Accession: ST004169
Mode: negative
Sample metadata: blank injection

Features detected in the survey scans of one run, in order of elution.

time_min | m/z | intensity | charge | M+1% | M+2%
19.93 | 133.0855 | 3.7e4 | - | - | -
19.93 | 111.0549 | 3.6e4 | - | - | -
19.93 | 204.0150 | 3.0e4 | - | - | -
19.96 | 358.8365 | 3.5e4 | - | - | -
19.96 | 251.0243 | 2.4e4 | - | - | -
20.00 | 227.1277 | 4.3e4 | - | - | -
20.00 | 117.0673 | 3.3e4 | - | - | -
20.00 | 200.9559 | 3.0e4 | - | - | -
20.04 | 129.0179 | 5.5e4 | - | - | -
20.04 | 264.1595 | 5.0e4 | - | - | -
20.04 | 223.0271 | 4.1e4 | - | - | -
20.04 | 110.0426 | 3.5e4 | - | - | -
20.04 | 154.0495 | 3.3e4 | - | - | -
20.04 | 135.0549 | 3.3e4 | - | - | -
20.04 | 194.0808 | 3.0e4 | - | - | -
20.04 | 118.0212 | 2.9e4 | - | - | -
20.04 | 177.0403 | 2.6e4 | - | - | -
20.07 | 150.0001 | 1.0e5 | - | - | -
20.07 | 181.0349 | 7.0e4 | - | - | -
20.07 | 147.0285 | 3.9e4 | - | - | -
20.07 | 229.1432 | 3.9e4 | - | - | -
20.07 | 156.0299 | 3.8e4 | - | - | -
20.07 | 76.9899 | 3.7e4 | - | - | -
20.11 | 180.0651 | 4.2e4 | - | - | -
20.11 | 140.9926 | 3.8e4 | - | - | -
20.11 | 125.0026 | 3.6e4 | - | - | -
20.11 | 241.1797 | 3.5e4 | - | - | -
20.11 | 122.0426 | 2.6e4 | - | - | -
20.11 | 133.0393 | 2.5e4 | - | - | -
20.14 | 228.0150 | 4.5e4 | - | - | -
20.14 | 258.8807 | 4.2e4 | - | - | -
20.18 | 139.0055 | 1.0e5 | - | - | -
20.18 | 172.1046 | 3.1e4 | - | - | -
20.21 | 105.0443 | 3.9e4 | - | - | -
20.21 | 152.9696 | 3.2e4 | - | - | -
20.21 | 197.0303 | 3.0e4 | - | - | -
20.25 | 232.9484 | 2.4e4 | - | - | -
20.28 | 138.0658 | 4.0e4 | - | - | -
20.28 | 160.0602 | 3.7e4 | - | - | -
20.28 | 112.0219 | 3.0e4 | - | - | -
20.32 | 110.0709 | 3.7e4 | - | - | -
20.32 | 252.9426 | 3.5e4 | - | - | -
20.32 | 136.0207 | 2.9e4 | - | - | -
20.32 | 222.0143 | 2.4e4 | - | - | -
20.35 | 107.0348 | 1.2e5 | - | - | -
20.35 | 189.0764 | 3.7e4 | - | - | -
20.35 | 196.9343 | 3.4e4 | - | - | -
20.35 | 133.0141 | 3.3e4 | - | - | -
20.39 | 75.9931 | 3.1e4 | - | - | -
20.39 | 265.1468 | 2.7e4 | - | - | -
20.42 | 163.0750 | 3.8e4 | - | - | -
20.42 | 227.1640 | 3.3e4 | - | - | -
20.42 | 162.0659 | 3.3e4 | - | - | -
20.42 | 182.0180 | 3.2e4 | - | - | -
20.42 | 160.0501 | 3.2e4 | - | - | -
20.42 | 202.0715 | 3.2e4 | - | - | -
20.45 | 132.0552 | 1.3e5 | - | - | -
20.45 | 166.0604 | 3.6e4 | - | - | -
20.45 | 122.9661 | 2.9e4 | - | - | -
20.45 | 114.0293 | 2.7e4 | - | - | -
20.45 | 173.0090 | 2.5e4 | - | - | -
20.49 | 150.0002 | 9.0e4 | - | - | -
20.49 | 139.0053 | 8.8e4 | - | - | -
20.49 | 157.0141 | 3.9e4 | - | - | -
20.49 | 248.0787 | 3.4e4 | - | - | -
20.49 | 169.0492 | 3.1e4 | - | - | -
20.53 | 228.0150 | 3.6e4 | - | - | -
20.53 | 200.0201 | 3.2e4 | - | - | -
20.53 | 241.1798 | 3.1e4 | - | - | -
20.53 | 146.0344 | 3.1e4 | - | - | -
20.53 | 215.1276 | 3.1e4 | - | - | -
20.53 | 271.2269 | 3.0e4 | - | - | -
20.53 | 199.0599 | 2.5e4 | - | - | -
20.56 | 89.0423 | 3.3e4 | - | - | -
20.56 | 224.0335 | 2.3e4 | - | - | -
20.60 | 314.8845 | 5.5e4 | - | - | -
20.60 | 124.0024 | 4.7e4 | - | - | -
20.60 | 231.0147 | 2.9e4 | - | - | -
20.63 | 87.0266 | 2.4e4 | - | - | -
20.67 | 92.0460 | 3.7e4 | - | - | -
20.67 | 172.9753 | 3.3e4 | - | - | -
20.67 | 358.8366 | 2.7e4 | - | - | -
20.70 | 186.9318 | 3.5e4 | - | - | -
20.70 | 145.0604 | 3.0e4 | - | - | -
20.70 | 174.5080 | 2.8e4 | - | - | -
20.70 | 254.0309 | 2.8e4 | - | - | -
20.70 | 165.0121 | 2.5e4 | - | - | -
20.74 | 237.0252 | 3.0e4 | - | - | -
20.74 | 204.9119 | 2.8e4 | - | - | -
20.74 | 167.0084 | 2.5e4 | - | - | -
20.77 | 150.0003 | 9.1e4 | - | - | -
20.77 | 91.0298 | 9.0e4 | - | - | -
20.77 | 166.0498 | 7.0e4 | - | - | -
20.77 | 125.0025 | 3.4e4 | - | - | -
20.77 | 92.0202 | 3.2e4 | - | - | -
20.77 | 138.0545 | 2.8e4 | - | - | -
20.81 | 407.8997 | 4.4e4 | - | - | -
20.81 | 184.0602 | 3.8e4 | - | - | -
20.88 | 117.0673 | 3.9e4 | - | - | -
20.88 | 156.0299 | 3.5e4 | - | - | -
20.88 | 177.0041 | 2.7e4 | - | - | -
20.88 | 243.1592 | 2.4e4 | - | - | -
20.91 | 91.0295 | 7.3e4 | - | - | -
20.91 | 177.0122 | 3.9e4 | - | - | -
20.91 | 160.0601 | 2.7e4 | - | - | -
20.91 | 215.1278 | 2.4e4 | - | - | -
20.91 | 171.0033 | 2.0e4 | - | - | -
20.95 | 332.8950 | 6.0e4 | - | - | -
20.95 | 103.9975 | 3.3e4 | - | - | -
20.95 | 149.0341 | 2.9e4 | - | - | -
20.98 | 237.0902 | 4.9e4 | - | - | -
20.98 | 184.9598 | 3.7e4 | - | - | -
20.98 | 294.9103 | 3.4e4 | - | - | -
20.98 | 183.0032 | 2.5e4 | - | - | -
21.02 | 136.0500 | 1.6e5 | - | - | -
21.02 | 222.0408 | 1.4e5 | - | - | -
21.02 | 133.0855 | 3.6e4 | - | - | -
21.02 | 133.0393 | 2.9e4 | - | - | -
21.02 | 196.9342 | 2.7e4 | - | - | -
21.02 | 241.1798 | 2.7e4 | - | - | -
21.02 | 186.9319 | 2.5e4 | - | - | -
21.02 | 123.0074 | 2.5e4 | - | - | -
21.05 | 130.0397 | 3.4e4 | - | - | -
21.05 | 256.9012 | 3.4e4 | - | - | -
21.05 | 84.0188 | 2.9e4 | - | - | -
21.05 | 327.2316 | 2.8e4 | - | - | -
21.05 | 168.0652 | 2.6e4 | - | - | -
21.05 | 156.9069 | 2.4e4 | - | - | -
21.12 | 91.0295 | 7.1e4 | - | - | -
21.12 | 181.0351 | 4.8e4 | - | - | -
21.12 | 142.0858 | 3.0e4 | - | - | -
21.12 | 168.1014 | 2.4e4 | - | - | -
21.16 | 124.0024 | 5.0e4 | - | - | -
21.16 | 163.0385 | 3.4e4 | - | - | -
21.16 | 239.0914 | 2.3e4 | - | - | -
21.19 | 298.8635 | 3.6e4 | - | - | -
21.19 | 149.0229 | 3.2e4 | - | - | -
21.19 | 122.0426 | 3.2e4 | - | - | -
21.19 | 255.1957 | 2.7e4 | - | - | -
21.23 | 141.0654 | 2.8e4 | - | - | -
21.23 | 135.0549 | 2.6e4 | - | - | -
21.23 | 251.1641 | 2.2e4 | - | - | -
21.26 | 154.9583 | 1.2e5 | - | - | -
21.26 | 187.1326 | 3.1e4 | - | - | -
21.26 | 147.0185 | 2.5e4 | - | - | -
21.30 | 91.0298 | 8.8e4 | - | - | -
21.30 | 166.0499 | 7.0e4 | - | - | -
21.30 | 160.0601 | 4.3e4 | - | - | -
21.30 | 256.9012 | 2.9e4 | - | - | -
21.30 | 215.1275 | 2.8e4 | - | - | -
21.30 | 122.9661 | 2.6e4 | - | - | -
21.30 | 234.9436 | 2.5e4 | - | - | -
21.30 | 280.9819 | 2.4e4 | - | - | -
21.30 | 214.1880 | 2.2e4 | - | - | -
21.33 | 130.0576 | 3.2e4 | - | - | -
21.33 | 104.9986 | 2.8e4 | - | - | -
21.33 | 196.0966 | 2.8e4 | - | - | -
21.33 | 206.0093 | 2.6e4 | - | - | -
21.33 | 88.9866 | 2.5e4 | - | - | -
21.37 | 133.0394 | 4.7e4 | - | - | -
21.37 | 92.0460 | 3.1e4 | - | - | -
21.37 | 294.1778 | 2.6e4 | - | - | -
21.37 | 192.9747 | 2.3e4 | - | - | -
21.44 | 248.0786 | 2.9e4 | - | - | -
21.44 | 188.9380 | 2.8e4 | - | - | -
21.44 | 172.9753 | 2.5e4 | - | - | -
21.44 | 358.8364 | 2.4e4 | - | - | -
21.47 | 166.9922 | 3.6e4 | - | - | -
21.47 | 184.0604 | 3.1e4 | - | - | -
21.47 | 112.0219 | 2.9e4 | - | - | -
21.47 | 109.0281 | 2.5e4 | - | - | -
21.47 | 88.0106 | 2.2e4 | - | - | -
21.51 | 75.9931 | 1.8e4 | - | - | -
21.54 | 181.0348 | 5.5e4 | - | - | -
21.54 | 229.1433 | 3.0e4 | - | - | -
21.54 | 490.8713 | 2.5e4 | - | - | -
21.58 | 196.0463 | 4.1e4 | - | - | -
21.58 | 103.9974 | 3.4e4 | - | - | -
21.58 | 200.9560 | 2.7e4 | - | - | -
21.58 | 117.0291 | 2.6e4 | - | - | -
21.58 | 396.3022 | 2.4e4 | - | - | -
21.61 | 239.1389 | 8.5e4 | - | - | -
21.61 | 392.8614 | 3.1e4 | - | - | -
21.61 | 169.0491 | 2.7e4 | - | - | -
21.61 | 181.0856 | 2.5e4 | - | - | -
21.61 | 165.0654 | 2.4e4 | - | - | -
21.65 | 194.9510 | 1.0e5 | - | - | -
21.65 | 168.1015 | 2.7e4 | - | - | -
21.65 | 140.9766 | 2.1e4 | - | - | -
21.68 | 149.0081 | 3.9e4 | - | - | -
21.68 | 243.0148 | 3.1e4 | - | - | -
21.72 | 191.1064 | 2.4e4 | - | - | -
21.75 | 251.9461 | 4.0e4 | - | - | -
21.75 | 252.9427 | 3.5e4 | - | - | -
21.79 | 154.0607 | 3.4e4 | - | - | -
21.79 | 76.9866 | 3.1e4 | - | - | -
21.79 | 85.0029 | 3.1e4 | - | - | -
21.79 | 343.9933 | 3.1e4 | - | - | -
21.79 | 94.0032 | 2.9e4 | - | - | -
21.79 | 143.0447 | 2.8e4 | - | - | -
21.79 | 153.0403 | 2.2e4 | - | - | -
21.82 | 241.1799 | 4.0e4 | - | - | -
21.82 | 102.0263 | 3.4e4 | - | - | -
21.82 | 177.0766 | 3.1e4 | - | - | -
21.82 | 186.9319 | 2.7e4 | - | - | -
21.82 | 118.0212 | 2.5e4 | - | - | -
21.82 | 138.0012 | 2.5e4 | - | - | -
21.82 | 84.0189 | 2.5e4 | - | - | -
21.82 | 197.0303 | 2.4e4 | - | - | -
21.82 | 193.1219 | 2.3e4 | - | - | -
21.82 | 128.0440 | 2.3e4 | - | - | -
21.82 | 112.0219 | 2.2e4 | - | - | -
21.82 | 242.1750 | 2.2e4 | - | - | -
21.86 | 254.9180 | 1.2e5 | - | - | -
21.86 | 212.9490 | 4.6e4 | - | - | -
21.86 | 125.0026 | 3.1e4 | - | - | -
21.86 | 81.0444 | 2.7e4 | - | - | -
21.86 | 228.9309 | 2.5e4 | - | - | -
21.89 | 298.8635 | 3.1e4 | - | - | -
21.89 | 255.1955 | 2.7e4 | - | - | -
21.93 | 168.0650 | 2.9e4 | - | - | -
21.93 | 226.0359 | 2.5e4 | - | - | -
21.96 | 197.1533 | 2.3e4 | - | - | -
22.00 | 154.0495 | 3.3e4 | - | - | -
22.00 | 186.0126 | 2.6e4 | - | - | -
22.00 | 75.9932 | 2.6e4 | - | - | -
22.03 | 211.0963 | 3.8e4 | - | - | -
22.03 | 194.0809 | 2.8e4 | - | - | -
22.03 | 208.0967 | 2.2e4 | - | - | -
22.14 | 166.9922 | 3.3e4 | - | - | -
22.14 | 138.0545 | 3.2e4 | - | - | -
22.14 | 180.0581 | 2.6e4 | - | - | -
22.14 | 145.0602 | 2.1e4 | - | - | -
22.14 | 139.0215 | 2.0e4 | - | - | -
22.18 | 123.0073 | 2.4e4 | - | - | -
22.18 | 210.1123 | 2.3e4 | - | - | -
22.22 | 162.0294 | 4.0e4 | - | - | -
22.22 | 147.0288 | 3.8e4 | - | - | -
22.22 | 229.1433 | 2.9e4 | - | - | -
22.22 | 186.9319 | 2.7e4 | - | - | -
22.22 | 156.1016 | 2.6e4 | - | - | -
22.22 | 190.0607 | 2.4e4 | - | - | -
22.22 | 167.0525 | 2.3e4 | - | - | -
22.25 | 180.0652 | 3.9e4 | - | - | -
22.25 | 97.0644 | 2.2e4 | - | - | -
22.29 | 132.9828 | 5.3e4 | - | - | -
22.29 | 407.9001 | 3.2e4 | - | - | -
22.29 | 214.1881 | 2.4e4 | - | - | -
22.32 | 91.0286 | 8.9e4 | - | - | -
22.32 | 138.0658 | 4.8e4 | - | - | -
22.32 | 149.0341 | 4.3e4 | - | - | -
22.32 | 94.0033 | 4.1e4 | - | - | -
22.32 | 136.0191 | 4.0e4 | - | - | -
22.32 | 190.0719 | 3.0e4 | - | - | -
22.32 | 164.0816 | 2.5e4 | - | - | -
22.32 | 315.0563 | 2.4e4 | - | - | -
22.36 | 126.0294 | 5.6e4 | - | - | -
22.36 | 252.0346 | 2.7e4 | - | - | -
22.39 | 124.0025 | 5.5e4 | - | - | -
22.39 | 167.0447 | 3.2e4 | - | - | -
22.39 | 153.0178 | 2.8e4 | - | - | -
22.39 | 169.0605 | 2.4e4 | - | - | -
22.43 | 95.0236 | 1.5e5 | - | - | -
22.43 | 110.0345 | 1.2e5 | - | - | -
22.43 | 82.0284 | 1.1e5 | - | - | -
22.43 | 150.0657 | 7.3e4 | - | - | -
22.43 | 123.9450 | 4.1e4 | - | - | -
22.43 | 180.0401 | 3.9e4 | - | - | -
22.43 | 153.0402 | 3.3e4 | - | - | -
22.43 | 76.9866 | 3.2e4 | - | - | -
22.43 | 97.0029 | 3.2e4 | - | - | -
22.43 | 251.1641 | 2.9e4 | - | - | -
22.43 | 128.0450 | 2.8e4 | - | - | -
22.43 | 242.1750 | 2.7e4 | - | - | -
22.47 | 107.0348 | 1.7e5 | - | - | -
22.47 | 163.0609 | 1.3e5 | - | - | -
22.47 | 150.0293 | 1.1e5 | - | - | -
22.47 | 97.0393 | 8.0e4 | - | - | -
22.47 | 133.0507 | 8.0e4 | - | - | -
22.47 | 189.0767 | 7.1e4 | - | - | -
22.47 | 84.0189 | 6.1e4 | - | - | -
22.47 | 110.0426 | 4.1e4 | - | - | -
22.47 | 163.0386 | 3.4e4 | - | - | -
22.47 | 116.0239 | 3.2e4 | - | - | -
22.47 | 330.9205 | 2.9e4 | - | - | -
22.47 | 199.0604 | 2.6e4 | - | - | -
22.50 | 225.1120 | 2.9e4 | - | - | -
22.50 | 122.0426 | 2.6e4 | - | - | -
22.50 | 186.0766 | 2.5e4 | - | - | -
22.50 | 92.0202 | 2.4e4 | - | - | -
22.54 | 152.9820 | 7.3e4 | - | - | -
22.54 | 148.9604 | 7.0e4 | - | - | -
22.54 | 168.9596 | 5.0e4 | - | - | -
22.54 | 184.0604 | 3.2e4 | - | - | -
22.54 | 120.0440 | 2.5e4 | - | - | -
22.54 | 198.9483 | 2.3e4 | - | - | -
22.57 | 134.9596 | 6.9e4 | - | - | -
22.57 | 268.0701 | 4.8e4 | - | - | -
22.57 | 232.9484 | 3.9e4 | - | - | -
22.57 | 172.9753 | 3.5e4 | - | - | -
22.57 | 150.0545 | 3.2e4 | - | - | -
22.61 | 176.9345 | 1.3e5 | - | - | -
22.61 | 164.0703 | 2.3e4 | - | - | -
22.61 | 204.0231 | 2.2e4 | - | - | -
22.64 | 154.9707 | 6.4e4 | - | - | -
22.64 | 78.9575 | 2.1e4 | - | - | -
22.68 | 216.9146 | 6.8e4 | - | - | -
22.68 | 91.0490 | 3.7e4 | - | - | -
22.68 | 343.9934 | 3.1e4 | - | - | -
22.68 | 312.9085 | 3.0e4 | - | - | -
22.72 | 114.9501 | 1.1e5 | - | - | -
22.72 | 129.0289 | 6.5e4 | - | - | -
22.72 | 85.0029 | 4.1e4 | - | - | -
22.72 | 103.9975 | 2.4e4 | - | - | -
22.75 | 115.0134 | 3.8e4 | - | - | -
22.75 | 143.0447 | 3.2e4 | - | - | -
22.75 | 75.9931 | 2.6e4 | - | - | -
22.75 | 203.0913 | 2.4e4 | - | - | -
22.75 | 166.0391 | 2.2e4 | - | - | -
22.79 | 92.0239 | 1.4e5 | - | - | -
22.79 | 152.0450 | 1.2e5 | - | - | -
22.79 | 139.0498 | 1.1e5 | - | - | -
22.79 | 140.0450 | 1.1e5 | - | - | -
22.79 | 124.0501 | 1.0e5 | - | - | -
22.79 | 166.0602 | 8.3e4 | - | - | -
22.79 | 127.0497 | 6.4e4 | - | - | -
22.79 | 133.0392 | 4.9e4 | - | - | -
22.79 | 137.0453 | 4.8e4 | - | - | -
22.79 | 111.0549 | 4.2e4 | - | - | -
22.79 | 145.0604 | 2.5e4 | - | - | -
22.83 | 130.9450 | 1.3e5 | - | - | -
22.83 | 149.0454 | 1.1e5 | - | - | -
22.83 | 175.0611 | 1.1e5 | - | - | -
22.83 | 164.0450 | 1.0e5 | - | - | -
22.83 | 162.0658 | 8.5e4 | - | - | -
22.83 | 130.0396 | 7.4e4 | - | - | -
22.83 | 120.0552 | 7.3e4 | - | - | -
22.83 | 121.0504 | 7.2e4 | - | - | -
22.83 | 168.0400 | 7.1e4 | - | - | -
22.83 | 120.0188 | 6.9e4 | - | - | -
22.83 | 119.0236 | 6.4e4 | - | - | -
22.83 | 231.0049 | 6.2e4 | - | - | -
22.83 | 155.0448 | 5.7e4 | - | - | -
22.83 | 187.0605 | 5.5e4 | - | - | -
22.83 | 178.0608 | 5.4e4 | - | - | -
22.83 | 160.0502 | 5.4e4 | - | - | -
22.83 | 126.0182 | 5.2e4 | - | - | -
22.83 | 202.0719 | 5.1e4 | - | - | -
22.83 | 205.0716 | 4.3e4 | - | - | -
22.83 | 135.0185 | 3.8e4 | - | - | -
22.83 | 125.0026 | 2.4e4 | - | - | -
22.86 | 79.9555 | 4.9e4 | - | - | -
22.93 | 170.1171 | 1.5e5 | - | - | -
22.96 | 296.0428 | 1.6e5 | - | - | -
22.96 | 139.0055 | 1.3e5 | - | - | -
22.99 | 142.0031 | 1.8e5 | - | - | -
22.99 | 163.0247 | 1.7e5 | - | - | -
22.99 | 124.0137 | 1.5e5 | - | - | -
23.02 | 210.0409 | 1.6e5 | - | - | -
23.02 | 131.0334 | 1.6e5 | - | - | -
23.02 | 149.9755 | 1.6e5 | - | - | -
23.02 | 294.0157 | 1.5e5 | - | - | -
23.02 | 172.9562 | 1.5e5 | - | - | -
23.06 | 158.0807 | 1.7e5 | - | - | -
23.06 | 297.0457 | 1.3e5 | - | - | -
23.09 | 133.0643 | 1.8e5 | - | - | -
23.09 | 179.0092 | 1.6e5 | - | - | -
23.09 | 90.0081 | 1.5e5 | - | - | -
23.12 | 286.0472 | 1.4e5 | - | - | -
23.15 | 281.0323 | 1.4e5 | - | - | -
23.15 | 155.5086 | 1.3e5 | - | - | -
23.18 | 227.0310 | 1.8e5 | - | - | -
23.18 | 196.5171 | 1.7e5 | - | - | -
23.18 | 112.9977 | 1.6e5 | - | - | -
23.22 | 330.9985 | 1.6e5 | - | - | -
23.22 | 77.0130 | 1.4e5 | - | - | -
23.22 | 248.0315 | 1.3e5 | - | - | -
23.25 | 210.0137 | 1.7e5 | - | - | -
23.25 | 340.0211 | 1.6e5 | - | - | -
23.25 | 297.0358 | 1.6e5 | - | - | -
23.25 | 199.0961 | 1.3e5 | - | - | -
23.28 | 239.0583 | 1.6e5 | - | - | -
23.28 | 152.0702 | 1.1e5 | - | - | -
23.32 | 199.0362 | 1.3e5 | - | - | -
23.32 | 274.0470 | 9.9e4 | - | - | -
23.35 | 156.0189 | 1.7e5 | - | - | -
23.35 | 211.1323 | 1.6e5 | - | - | -
23.35 | 155.0699 | 1.5e5 | - | - | -
23.35 | 221.0205 | 1.5e5 | - | - | -
23.38 | 307.0209 | 1.7e5 | - | - | -
23.38 | 72.0077 | 1.4e5 | - | - | -
23.38 | 96.9760 | 1.4e5 | - | - | -
23.38 | 231.0145 | 1.4e5 | - | - | -
23.38 | 189.0233 | 1.3e5 | - | - | -
23.41 | 344.0157 | 1.8e5 | - | - | -
23.41 | 178.0194 | 1.6e5 | - | - | -
23.41 | 242.0152 | 1.5e5 | - | - | -
23.41 | 342.0476 | 1.2e5 | - | - | -
23.41 | 245.9556 | 9.9e4 | - | - | -
23.45 | 213.1483 | 1.8e5 | - | - | -
